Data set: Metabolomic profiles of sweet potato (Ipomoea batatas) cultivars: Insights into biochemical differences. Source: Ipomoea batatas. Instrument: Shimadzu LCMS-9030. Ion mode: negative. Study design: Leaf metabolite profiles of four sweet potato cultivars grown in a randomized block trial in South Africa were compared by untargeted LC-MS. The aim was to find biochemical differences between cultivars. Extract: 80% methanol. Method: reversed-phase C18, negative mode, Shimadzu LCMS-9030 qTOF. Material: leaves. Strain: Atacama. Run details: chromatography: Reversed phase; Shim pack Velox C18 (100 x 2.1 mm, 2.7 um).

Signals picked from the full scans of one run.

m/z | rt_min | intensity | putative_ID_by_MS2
479.2249 | 8.13 | 1.1e4 |
555.1693 | 8.14 | 1.1e4 |
459.2523 | 8.14 | 5.0e3 |
555.1564 | 8.18 | 7.2e3 |
592.2657 | 8.21 | 6.5e3 |
555.1727 | 8.21 | 5.1e3 |
591.2624 | 8.22 | 1.5e4 |
409.2366 | 8.23 | 5.2e3 |
481.2581 | 8.24 | 2.2e5 | LPG 16:1, C22H43O9P [M-H]-
555.1579 | 8.24 | 5.7e3 |
549.2456 | 8.24 | 8.5e3 |
452.2788 | 8.28 | 5.1e3 | C21H43NO7P-
584.3043 | 8.29 | 6.2e3 |
581.3012 | 8.29 | 2.3e5 |
649.2888 | 8.29 | 7.7e3 |
483.2734 | 8.32 | 1.5e5 |
597.3056 | 8.34 | 2.0e4 | LPI 18:1, C27H51O12P [M-H]-
551.2608 | 8.35 | 6.1e3 |
535.3866 | 8.39 | 9.1e3 |
547.3052 | 8.41 | 5.1e4 |
337.2060 | 8.44 | 5.3e3 |
280.1728 | 8.49 | 6.5e3 |
566.1522 | 8.52 | 9.8e3 |
435.2525 | 8.52 | 5.0e3 |
549.1808 | 8.52 | 9.6e3 |
447.7494 | 8.54 | 8.7e3 |
448.1411 | 8.56 | 5.2e3 |
447.9665 | 8.57 | 6.8e3 |
447.8008 | 8.57 | 8.2e3 |
447.5934 | 8.57 | 7.3e3 |
447.5251 | 8.57 | 8.3e3 |
447.8708 | 8.57 | 6.2e3 |
447.6717 | 8.58 | 8.8e3 |
448.0403 | 8.58 | 7.5e3 |
448.0140 | 8.58 | 6.4e3 |
280.1720 | 8.59 | 8.1e3 |
447.8495 | 8.59 | 7.7e3 |
895.5130 | 8.59 | 4.9e4 |
447.7763 | 8.59 | 8.1e3 |
280.1684 | 8.59 | 7.6e3 |
